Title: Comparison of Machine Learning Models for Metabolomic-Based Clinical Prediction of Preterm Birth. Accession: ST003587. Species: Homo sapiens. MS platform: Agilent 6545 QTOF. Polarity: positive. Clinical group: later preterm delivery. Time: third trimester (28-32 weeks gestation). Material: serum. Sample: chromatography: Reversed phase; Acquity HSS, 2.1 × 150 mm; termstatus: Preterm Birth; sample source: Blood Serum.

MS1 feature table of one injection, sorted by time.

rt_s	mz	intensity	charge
446	323.266	5.8e2	-
446	511.234	3.5e3	1
446	355.195	3.4e3	2
446	319.083	2.8e3	-
446	247.121	2.8e3	2
446	461.268	2.7e3	-
446	339.219	2.6e3	2
446	371.098	2.3e3	1
446	481.274	1.9e3	1
446	109.101	1.6e3	-
446	356.195	1.0e3	2
446	299.148	7.8e2	-
446	245.621	6.6e2	-
446	488.225	6.2e2	-
446	223.048	6.1e2	-
447	459.292	3.1e3	1
447	365.125	2.8e3	1
447	349.204	2.3e3	2
447	230.144	1.8e3	2
447	107.966	1.4e3	-
447	190.001	1.3e3	-
447	475.257	1.2e3	-
447	349.157	1.2e3	-
447	388.088	1.2e3	-
447	456.283	7.0e2	-
447	239.636	6.5e2	-
447	366.182	7.4e2	2
447	309.167	2.1e3	-
447	276.156	7.1e2	-
447	178.070	6.3e2	-
447	321.104	6.2e2	-
448	131.002	4.3e3	-
448	293.172	2.9e3	-
448	150.072	2.2e3	2
448	279.157	1.6e3	1
448	373.664	7.6e2	-
448	97.968	5.8e2	-
448	325.163	8.4e2	-
448	129.057	6.1e2	-
448	245.116	2.1e3	-
448	289.140	1.8e3	1
448	369.224	1.8e3	1
449	175.080	1.3e3	-
449	313.097	8.6e2	-
449	281.135	3.9e3	1
449	318.075	1.4e3	-
449	290.268	1.4e3	-
449	313.198	4.5e3	1
449	385.183	7.5e2	-
450	307.151	1.3e3	-
450	315.177	8.1e2	-
450	249.146	2.4e3	1
450	259.128	2.0e3	1
450	359.203	7.8e2	-
450	151.148	9.0e2	-
450	282.113	7.9e2	-
451	277.141	2.5e3	1
451	243.159	1.5e3	-
451	223.169	1.1e3	-
451	247.129	2.2e3	-
451	311.146	1.6e3	-
451	261.169	8.8e2	-
452	295.188	2.8e3	1
452	217.120	1.8e3	-
452	205.120	8.5e2	-
452	211.131	2.4e3	-
453	403.229	7.8e2	-
453	528.318	1.1e3	-
453	337.161	9.3e2	-
453	550.331	9.3e2	-
453	459.801	7.6e2	-
454	295.151	2.2e3	1
454	462.279	1.8e3	1
454	184.170	8.8e2	-
454	418.755	8.6e2	2
454	437.788	8.2e2	-
454	481.814	6.9e2	2
454	506.306	1.5e3	2
454	367.210	7.5e2	-
454	396.741	6.0e2	-
454	528.820	5.8e2	-
454	440.266	1.9e3	2
454	572.345	8.2e2	-
454	393.187	8.0e2	-
454	447.256	6.1e2	-
455	484.292	1.6e3	2
455	219.136	1.2e3	-
455	122.964	9.9e2	-
455	725.464	9.4e2	1
455	503.828	6.8e2	2
455	469.239	6.6e2	-
455	396.240	1.6e3	-
455	374.227	9.1e2	-
455	462.781	8.9e2	-
455	415.775	6.5e2	-
455	550.833	5.8e2	-
456	769.490	6.9e2	-
456	239.126	2.0e3	-
456	302.215	1.5e3	-
456	681.438	1.0e3	-
456	199.133	5.8e2	-
457	148.562	7.7e2	-
457	239.162	7.2e2	-
457	68.993	3.6e3	-
457	418.253	1.8e3	-
457	637.412	1.0e3	-
457	594.358	6.8e2	-
458	275.125	6.9e2	-
458	593.386	8.2e2	-
459	89.507	4.8e3	-
459	203.147	5.8e2	-
459	500.378	1.0e3	1
460	225.128	1.0e3	-
460	249.109	7.1e2	-
460	221.115	6.5e2	-
460	133.557	6.3e2	-
460	122.097	8.1e2	-
461	277.141	4.8e3	1
461	549.356	8.4e2	-
461	383.166	5.7e2	-
461	315.216	2.4e3	1
462	177.007	5.9e2	-
462	548.339	1.7e3	-
462	181.123	1.0e3	-
462	268.188	2.0e3	-
462	203.104	1.7e3	-
463	206.118	2.5e3	1
463	343.294	7.5e2	-
463	411.198	7.2e2	-
463	253.141	3.5e3	1
463	231.063	1.6e3	-
463	285.257	1.2e3	1
463	163.039	8.2e2	-
464	274.201	6.4e2	-
464	132.004	1.3e3	-
464	184.591	1.1e3	-
465	289.201	3.7e3	1
465	297.130	8.1e2	-
465	271.190	4.3e3	1
465	162.128	9.9e2	-
465	180.102	6.2e2	-
465	90.008	6.0e2	-
465	333.165	1.0e3	-
465	213.128	9.8e2	-
465	164.078	6.4e2	-
466	351.177	4.0e3	1
466	297.166	8.4e2	-
466	223.167	6.5e2	-
467	327.191	6.7e2	-
468	316.188	5.8e2	-
469	172.169	1.4e3	-
469	281.172	2.3e3	-
470	349.198	4.2e3	1
470	182.985	7.5e2	-
470	242.284	5.8e2	-
470	405.188	1.6e3	1
471	180.136	2.2e3	-
471	84.959	1.4e3	-
471	351.214	5.8e2	-
472	483.255	3.8e3	1
472	253.178	3.8e3	1
472	230.248	3.1e3	1
472	250.114	8.4e2	-
472	251.125	1.5e3	-
472	391.208	1.1e3	-
472	461.273	9.6e2	1
472	443.262	9.0e2	-
472	411.198	3.1e3	1
472	623.391	8.0e2	-
472	247.167	7.8e2	-
472	61.008	6.4e2	-
472	214.086	5.9e2	-
473	431.261	1.9e3	1
473	109.101	1.1e3	-
473	257.174	6.2e2	-
473	601.365	7.2e2	-
473	223.064	5.8e2	-
474	579.364	1.3e3	-
474	337.161	8.6e2	-
474	262.178	8.5e2	-
474	486.362	6.9e2	-
474	491.315	2.7e3	-
475	403.265	4.0e3	1
475	557.339	1.1e3	2
475	442.336	9.4e2	-
475	535.828	6.6e2	-
475	295.151	1.4e3	-
475	513.815	7.5e2	-
475	447.291	3.8e3	1
475	535.340	2.0e3	1
476	503.318	1.9e3	1
476	583.254	7.5e2	-
476	147.031	6.5e2	-
476	492.319	5.8e2	-
476	413.136	7.2e2	-
477	633.254	1.6e3	1
477	510.835	6.2e2	-
477	150.016	2.3e3	-
477	239.162	1.9e3	-
477	266.520	1.7e3	2
477	513.313	1.3e3	1
477	150.513	9.2e2	-
477	162.039	8.2e2	-
477	491.802	7.9e2	-
477	302.999	2.7e3	1
477	347.041	2.5e3	2
477	179.014	2.1e3	2
477	180.963	1.6e3	-
477	315.214	1.6e3	-
477	236.074	1.4e3	-
477	158.520	1.2e3	2
477	129.001	1.2e3	-
477	459.068	9.8e2	1
477	171.027	8.5e2	-
477	180.012	8.3e2	-
477	259.534	7.1e2	-
477	267.520	5.8e2	-
477	456.061	5.8e2	-
478	219.048	3.9e3	1
478	359.239	1.3e3	-
478	321.166	1.2e3	-
478	175.025	9.8e2	-
478	339.177	8.4e2	-
478	157.500	8.0e2	-
478	469.287	1.5e3	-
478	101.950	8.5e2	-
478	292.188	7.0e2	-
478	488.822	6.4e2	2
479	303.156	1.3e3	-
479	444.796	5.8e2	-
479	385.221	2.4e3	1
479	425.260	1.2e3	-
479	469.789	8.0e2	-
479	402.247	5.9e2	-
479	225.196	1.9e3	-
479	379.208	1.1e3	-
479	466.809	6.5e2	-
480	355.238	9.9e2	1
480	247.177	6.4e2	-
480	447.776	6.4e2	-
480	178.123	2.2e3	2
480	285.177	6.3e2	-
480	172.169	3.2e3	-
480	425.762	5.8e2	-
481	335.182	1.4e3	-
481	125.986	2.6e3	-
481	273.146	1.9e3	1
482	251.162	1.1e3	-
482	249.206	6.7e2	-
482	199.169	6.6e2	-
483	249.146	3.1e3	1
483	221.151	4.8e3	-
483	225.149	1.2e3	-
483	385.138	9.0e2	-
483	247.131	1.8e3	-
483	381.234	5.8e2	-
484	345.216	8.8e2	-
484	142.976	6.6e2	-
484	223.130	1.7e3	-
485	158.962	3.9e3	-
485	275.161	1.4e3	-
485	261.110	1.2e3	-
485	209.154	1.0e3	-
485	81.521	7.3e2	-
486	447.278	7.2e2	-
487	307.188	2.1e3	1
487	353.193	6.8e2	-
487	222.154	6.0e2	-
487	178.123	2.9e3	1
487	212.089	1.7e3	2
487	402.248	1.5e3	-
487	232.601	7.8e2	-
487	461.271	5.8e2	-
487	385.221	2.7e3	1
487	367.211	2.3e3	1
487	417.245	6.8e2	-
488	403.249	9.0e2	-
488	221.094	6.1e2	-
488	425.214	4.0e3	1
489	271.131	9.3e2	-
489	265.104	1.5e3	-
490	325.161	2.0e3	1
490	265.141	1.1e3	-
490	305.172	1.0e3	-
490	177.007	6.4e2	-
491	337.161	1.3e3	-
491	369.224	3.1e3	-
491	299.182	3.8e3	-
491	224.096	6.8e2	-
492	285.066	1.2e3	-
492	157.083	6.9e2	-
492	307.151	1.1e3	-
492	383.174	9.0e2	-
492	240.068	8.8e2	-
492	305.208	8.7e2	-
492	373.217	5.9e2	-
492	472.302	3.2e3	1
492	302.305	2.1e3	1
492	450.320	1.6e3	1
492	414.299	1.5e3	1
492	432.310	1.3e3	1
492	230.114	8.0e2	-
492	183.069	7.8e2	-
492	140.068	6.9e2	-
493	265.147	8.9e2	-
493	257.071	8.7e2	-
493	244.638	6.1e2	-
493	353.156	2.3e3	1
493	179.143	1.2e3	-
493	223.167	8.8e2	-
493	558.420	1.1e3	-
493	607.396	5.9e2	-
494	183.175	7.0e2	-
494	606.382	1.6e3	-
494	219.135	2.6e3	-
494	265.177	1.1e3	-
495	213.148	9.7e2	-
495	242.116	6.3e2	-
495	309.130	2.1e3	1
495	253.141	1.5e3	-
495	264.097	1.0e3	-
495	586.360	9.0e2	2
495	630.386	5.9e2	-
495	371.239	5.8e2	-
495	176.143	3.0e3	-
495	275.123	1.0e3	-
496	343.208	1.2e3	-
496	323.145	8.7e2	-
496	155.570	7.7e2	-
496	608.375	7.4e2	2
496	387.179	3.1e3	1
496	404.206	2.5e3	-
496	425.135	1.3e3	1
496	316.187	5.9e2	-
497	564.347	9.5e2	1
498	295.151	1.3e3	-
498	347.180	1.2e3	-
498	224.604	9.3e2	-
498	291.205	9.2e2	-
498	269.208	7.1e2	-
498	759.426	6.9e2	-
498	262.178	1.6e3	-
498	171.086	9.0e2	-
498	303.216	4.5e3	1
498	259.130	1.6e3	-
498	191.599	1.3e3	-
498	542.334	1.1e3	2
498	341.164	7.0e2	-
498	564.849	6.4e2	-
498	520.823	6.3e2	-
499	374.227	6.0e2	-
500	349.161	7.3e2	-
500	495.830	5.9e2	-
500	253.178	1.6e3	-
500	520.321	1.2e3	-
500	396.240	6.6e2	-
501	198.185	1.4e3	-
501	280.190	6.9e2	-
502	681.437	7.9e2	1
502	235.130	7.4e2	-
502	279.193	2.0e3	-
502	191.107	6.7e2	-
502	498.308	1.3e3	2
502	123.081	6.0e2	-
503	637.411	1.4e3	1
503	255.157	1.2e3	-
503	281.172	1.2e3	-
503	594.388	5.9e2	-
503	407.182	4.8e3	1
503	224.604	3.1e3	2
503	232.590	1.8e3	2
503	453.179	1.8e3	1
503	459.195	1.2e3	-
503	476.185	1.2e3	-
503	414.284	1.1e3	-
503	208.066	7.7e2	-
503	203.106	7.0e2	-
503	337.197	5.8e2	-
503	221.117	2.4e3	1
503	388.200	2.2e3	2
503	175.112	1.3e3	-
503	233.590	9.4e2	-
503	449.166	7.1e2	-
503	342.177	6.4e2	-
504	374.163	9.9e2	-
504	262.144	1.3e3	-
504	323.121	6.3e2	-
504	315.135	2.8e3	2
504	476.295	1.2e3	2
504	450.320	6.4e2	-
504	593.386	1.9e3	-
504	339.154	1.6e3	1
504	172.052	1.4e3	-
504	178.581	9.7e2	2
504	199.094	6.6e2	-
505	367.172	2.4e3	1
505	531.219	1.7e3	1
505	233.153	1.3e3	-
505	93.989	1.0e3	-
505	307.048	3.7e3	1
